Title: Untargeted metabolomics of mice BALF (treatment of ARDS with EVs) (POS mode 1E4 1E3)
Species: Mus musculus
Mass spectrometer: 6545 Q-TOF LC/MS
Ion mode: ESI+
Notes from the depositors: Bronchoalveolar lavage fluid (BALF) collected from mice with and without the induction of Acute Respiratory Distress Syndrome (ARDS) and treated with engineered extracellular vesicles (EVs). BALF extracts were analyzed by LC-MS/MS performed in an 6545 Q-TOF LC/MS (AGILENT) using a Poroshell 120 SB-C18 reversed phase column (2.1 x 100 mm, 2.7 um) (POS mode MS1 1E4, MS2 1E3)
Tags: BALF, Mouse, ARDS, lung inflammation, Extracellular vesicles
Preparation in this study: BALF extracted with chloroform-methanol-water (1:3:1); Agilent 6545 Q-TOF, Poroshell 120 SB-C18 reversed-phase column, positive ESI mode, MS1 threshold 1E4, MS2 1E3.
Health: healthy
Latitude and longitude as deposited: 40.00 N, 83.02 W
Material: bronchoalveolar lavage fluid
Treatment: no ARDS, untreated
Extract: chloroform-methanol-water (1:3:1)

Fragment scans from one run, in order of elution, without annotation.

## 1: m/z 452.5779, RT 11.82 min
peakList = [(89.061, 999), (111.040, 74), (124.079, 68), (133.086, 141), (151.037, 76), (166.087, 98), (177.111, 238), (188.103, 44), (205.081, 49), (221.137, 99), (231.053, 56), (240.112, 59), (259.082, 50), (262.129, 59), (278.094, 64), (297.065, 47), (350.180, 42), (432.822, 83), (437.899, 395)]

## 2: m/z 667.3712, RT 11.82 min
peakList = [(89.059, 13), (133.086, 12), (210.117, 7), (386.226, 7), (404.250, 6), (526.269, 7), (592.824, 6), (606.100, 5), (634.994, 6), (651.897, 10), (659.383, 17), (667.371, 999)]

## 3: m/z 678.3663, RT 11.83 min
peakList = [(133.086, 16), (227.143, 10), (417.261, 17), (510.459, 9), (591.794, 24), (646.809, 12), (648.392, 46), (648.794, 9), (648.899, 26), (649.387, 5), (656.338, 10), (673.174, 24), (673.247, 9), (673.293, 6), (678.365, 999)]

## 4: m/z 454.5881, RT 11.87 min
peakList = [(89.060, 470), (133.090, 330), (210.115, 483), (230.950, 532), (243.152, 868), (254.144, 245), (265.165, 847), (298.160, 337), (300.711, 398), (301.844, 662), (320.184, 363), (331.195, 826), (394.728, 313), (434.080, 464), (440.249, 795), (447.923, 941), (448.246, 333), (448.287, 999), (450.064, 357)]

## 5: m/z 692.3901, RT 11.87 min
peakList = [(81.034, 6), (83.049, 10), (670.368, 18), (692.391, 999)]

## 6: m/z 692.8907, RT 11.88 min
peakList = [(670.371, 6), (692.893, 999)]

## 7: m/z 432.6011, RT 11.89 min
peakList = [(87.042, 164), (89.058, 412), (133.088, 725), (146.094, 124), (175.097, 178), (177.111, 709), (199.125, 410), (221.139, 585), (243.153, 959), (265.164, 999), (279.843, 229), (287.175, 464), (307.180, 138), (309.192, 392), (309.692, 177), (309.864, 124), (331.208, 308), (331.701, 92), (339.215, 204), (397.244, 83)]

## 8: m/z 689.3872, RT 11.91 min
peakList = [(81.035, 6), (133.087, 13), (254.144, 10), (284.141, 5), (341.183, 14), (453.268, 6), (548.301, 8), (659.391, 8), (660.385, 8), (678.893, 15), (680.294, 15), (681.395, 15), (689.384, 999)]

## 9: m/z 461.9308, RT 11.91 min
peakList = [(133.087, 7), (166.094, 13), (210.119, 9), (298.172, 10), (324.164, 9), (375.205, 6), (456.166, 6), (456.268, 9), (461.931, 999)]

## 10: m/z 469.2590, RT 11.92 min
peakList = [(67.016, 51), (70.981, 15), (73.065, 24), (89.060, 127), (104.981, 12), (107.012, 17), (111.043, 182), (132.054, 25), (133.055, 43), (133.087, 32), (151.034, 10), (154.072, 10), (155.083, 16), (166.091, 12), (175.058, 74), (176.055, 12), (177.056, 9), (177.110, 27), (192.772, 20), (195.063, 33), (198.097, 20), (219.083, 13), (221.135, 9), (232.131, 22), (245.138, 18), (255.136, 18), (309.140, 12), (366.156, 17), (375.198, 13), (455.244, 21), (469.259, 999)]

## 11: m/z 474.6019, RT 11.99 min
peakList = [(89.061, 572), (133.085, 999), (155.096, 618), (178.111, 510), (248.798, 540), (366.225, 548), (445.240, 747), (472.271, 368)]

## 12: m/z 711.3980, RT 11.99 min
peakList = [(133.086, 11), (166.090, 16), (412.898, 12), (551.297, 6), (591.315, 6), (615.977, 6), (681.402, 19), (681.898, 5), (685.888, 9), (708.490, 18), (708.743, 6), (711.397, 999)]

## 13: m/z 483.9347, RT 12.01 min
peakList = [(133.086, 7), (220.105, 9), (359.860, 11), (425.501, 7), (463.291, 12), (465.024, 10), (477.258, 20), (477.282, 20), (483.935, 999)]

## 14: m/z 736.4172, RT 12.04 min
peakList = [(721.060, 6), (732.445, 6), (734.241, 6), (736.418, 999)]

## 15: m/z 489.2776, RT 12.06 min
peakList = [(87.045, 6), (89.061, 11), (175.083, 8), (177.112, 10), (233.790, 6), (276.157, 5), (277.818, 12), (321.846, 6), (322.178, 8), (461.767, 7), (483.268, 6), (489.277, 999)]

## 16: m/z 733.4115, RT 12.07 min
peakList = [(143.067, 7), (232.127, 9), (372.198, 7), (379.217, 10), (386.222, 9), (525.324, 6), (724.443, 6), (729.502, 17), (730.048, 10), (733.410, 999)]

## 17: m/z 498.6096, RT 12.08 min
peakList = [(69.035, 12), (133.086, 12), (221.109, 10), (309.158, 14), (491.274, 10), (491.958, 14), (492.271, 41), (496.785, 5), (498.610, 999)]

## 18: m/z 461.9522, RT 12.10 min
peakList = [(80.053, 10), (87.043, 14), (89.061, 13), (113.060, 12), (133.088, 27), (155.098, 20), (167.009, 12), (177.109, 22), (199.128, 38), (221.140, 34), (235.812, 7), (243.153, 33), (244.153, 9), (265.167, 35), (279.848, 15), (287.178, 15), (309.188, 9), (353.222, 12), (375.234, 7), (375.670, 9), (375.728, 8), (376.227, 6), (397.248, 13), (426.920, 11), (441.268, 7), (459.277, 9), (461.952, 999)]

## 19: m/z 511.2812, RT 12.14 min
peakList = [(67.016, 21), (73.066, 18), (89.060, 220), (102.071, 37), (124.082, 19), (131.070, 31), (133.087, 92), (169.022, 9), (177.112, 48), (184.058, 16), (188.100, 14), (188.115, 9), (199.121, 13), (240.111, 19), (328.666, 14), (375.196, 16), (431.900, 10), (477.056, 16), (479.242, 10), (480.888, 19), (505.261, 9), (511.279, 999)]

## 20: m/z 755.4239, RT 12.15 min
peakList = [(87.045, 11), (133.082, 10), (616.253, 10), (725.412, 11), (725.917, 8), (744.628, 9), (747.437, 18), (749.369, 16), (753.227, 15), (753.539, 15), (755.423, 999)]

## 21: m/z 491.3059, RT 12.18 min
peakList = [(89.061, 21), (133.086, 30), (155.101, 9), (177.114, 23), (199.126, 23), (221.141, 40), (243.154, 34), (265.166, 30), (287.179, 11), (309.192, 14), (353.219, 9), (397.246, 10), (441.270, 6), (491.305, 999)]

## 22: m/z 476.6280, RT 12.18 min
peakList = [(80.054, 132), (87.045, 184), (113.057, 134), (124.079, 81), (133.085, 139), (155.099, 347), (167.062, 143), (177.114, 195), (190.120, 81), (199.127, 281), (200.196, 63), (221.141, 659), (243.154, 999), (256.166, 63), (265.165, 591), (287.176, 212), (287.687, 257), (353.061, 65), (368.222, 92), (375.229, 171), (421.343, 81), (441.268, 268), (441.771, 83), (459.274, 68), (459.827, 67), (463.288, 130)]

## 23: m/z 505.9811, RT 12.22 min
peakList = [(89.061, 14), (133.086, 35), (155.099, 6), (177.113, 25), (199.127, 18), (221.140, 31), (243.153, 27), (265.165, 39), (287.180, 16), (287.683, 7), (309.193, 20), (324.204, 5), (331.208, 8), (353.217, 5), (505.979, 999)]

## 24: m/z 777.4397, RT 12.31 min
peakList = [(89.057, 6), (177.106, 10), (393.210, 11), (418.478, 9), (711.888, 9), (745.420, 7), (747.427, 8), (757.507, 5), (765.006, 31), (766.647, 31), (769.439, 11), (771.695, 32), (772.822, 32), (774.673, 10), (775.274, 32), (775.383, 6), (775.589, 6), (775.865, 31), (777.436, 999)]

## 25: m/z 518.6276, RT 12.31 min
peakList = [(89.059, 22), (168.106, 9), (195.125, 21), (219.113, 10), (232.126, 6), (254.148, 18), (277.820, 22), (310.190, 11), (353.222, 5), (439.926, 12), (489.970, 7), (518.627, 999)]

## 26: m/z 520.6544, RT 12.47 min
peakList = [(89.060, 32), (133.088, 43), (177.110, 61), (199.125, 38), (221.138, 36), (244.167, 8), (265.166, 44), (287.180, 74), (309.187, 10), (331.199, 47), (397.244, 22), (419.263, 11), (479.774, 11), (485.287, 12), (520.655, 999)]

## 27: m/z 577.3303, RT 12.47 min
peakList = [(124.076, 11), (204.771, 17), (233.784, 14), (263.133, 8), (336.878, 8), (483.285, 10), (557.333, 17), (557.376, 8), (557.660, 22), (557.999, 12), (571.664, 8), (577.330, 999)]

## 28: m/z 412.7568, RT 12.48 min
peakList = [(80.055, 10), (133.083, 45), (155.101, 15), (168.108, 11), (177.113, 26), (199.125, 27), (221.141, 67), (234.143, 15), (235.812, 13), (243.151, 139), (250.827, 17), (265.168, 89), (279.844, 17), (280.175, 25), (287.182, 42), (294.853, 9), (309.191, 27), (309.862, 16), (323.864, 22), (324.201, 13), (331.202, 24), (353.212, 17), (362.216, 10), (371.222, 15), (412.757, 999)]

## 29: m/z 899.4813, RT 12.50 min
peakList = [(223.156, 9), (351.763, 8), (787.251, 15), (822.575, 10), (860.924, 21), (861.525, 17), (862.501, 6), (868.490, 10), (869.548, 17), (870.307, 24), (876.479, 65), (876.980, 22), (889.147, 7), (892.186, 23), (892.488, 12), (893.722, 24), (897.423, 25), (899.482, 999)]

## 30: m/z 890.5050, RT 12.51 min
peakList = [(890.011, 18), (890.509, 999)]

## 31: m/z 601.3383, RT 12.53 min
peakList = [(89.062, 7), (221.108, 10), (567.894, 17), (586.659, 13), (586.995, 9), (593.992, 10), (594.665, 6), (601.340, 999)]

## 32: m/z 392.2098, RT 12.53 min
peakList = [(58.067, 22), (80.053, 26), (115.071, 15), (160.989, 283), (206.046, 32), (232.226, 17), (254.209, 354), (329.183, 25), (362.247, 16), (392.210, 999)]

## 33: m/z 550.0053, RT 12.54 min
peakList = [(89.056, 6), (155.101, 8), (199.126, 35), (221.141, 23), (243.150, 19), (309.689, 8), (331.198, 10), (375.223, 7), (397.244, 17), (397.749, 10), (420.267, 9), (441.268, 8), (455.950, 8), (520.643, 7), (521.321, 6), (539.613, 10), (550.005, 999)]

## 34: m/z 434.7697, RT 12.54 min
peakList = [(89.058, 20), (102.068, 13), (133.084, 13), (146.096, 17), (168.104, 14), (177.114, 44), (199.130, 39), (221.140, 23), (243.151, 52), (265.167, 36), (279.840, 39), (287.179, 22), (294.848, 19), (302.184, 14), (309.194, 30), (309.243, 11), (309.695, 17), (323.870, 13), (324.204, 16), (338.869, 11), (353.215, 9), (367.894, 9), (384.242, 9), (397.239, 20), (412.251, 14), (415.257, 13), (430.500, 11), (434.770, 999)]

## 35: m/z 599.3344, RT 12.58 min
peakList = [(89.060, 19), (133.085, 34), (177.112, 12), (221.133, 10), (297.159, 12), (358.853, 17), (383.743, 13), (396.781, 8), (485.802, 8), (503.306, 10), (524.830, 19), (528.292, 11), (579.348, 41), (579.687, 72), (579.740, 31), (580.022, 56), (585.322, 15), (591.347, 8), (593.999, 21), (594.024, 13), (599.333, 999)]

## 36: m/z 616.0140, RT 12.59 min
peakList = [(79.054, 7), (89.060, 13), (133.088, 9), (188.105, 5), (353.185, 6), (595.002, 10), (609.335, 6), (610.334, 6), (613.247, 10), (616.013, 999)]

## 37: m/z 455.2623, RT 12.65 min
peakList = [(89.057, 12), (117.089, 11), (133.090, 18), (199.124, 10), (219.107, 28), (221.137, 13), (243.153, 18), (248.802, 15), (265.164, 24), (278.771, 33), (309.194, 20), (323.873, 10), (336.851, 25), (363.219, 29), (425.229, 17), (440.517, 27), (446.439, 13), (447.242, 17), (448.113, 16), (451.261, 47), (451.530, 30), (451.765, 10), (455.263, 999)]

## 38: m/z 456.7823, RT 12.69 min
peakList = [(89.059, 16), (91.074, 9), (102.068, 17), (124.080, 14), (133.085, 34), (177.113, 36), (199.128, 14), (205.110, 14), (219.187, 8), (221.140, 61), (236.143, 9), (243.154, 39), (265.167, 37), (278.172, 15), (279.816, 10), (279.837, 14), (287.177, 13), (309.192, 22), (320.204, 11), (324.208, 30), (353.218, 17), (354.120, 14), (367.893, 10), (368.227, 14), (375.733, 9), (408.792, 10), (434.768, 11), (452.510, 10), (456.783, 999)]

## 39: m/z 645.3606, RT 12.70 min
peakList = [(199.093, 5), (342.124, 6), (630.687, 7), (638.345, 7), (639.365, 8), (645.364, 999)]

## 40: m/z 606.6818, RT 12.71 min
peakList = [(133.084, 26), (377.216, 13), (439.457, 44), (507.699, 23), (527.655, 44), (528.320, 26), (557.323, 30), (571.656, 14), (581.878, 35), (604.628, 55), (604.688, 13), (606.679, 999)]
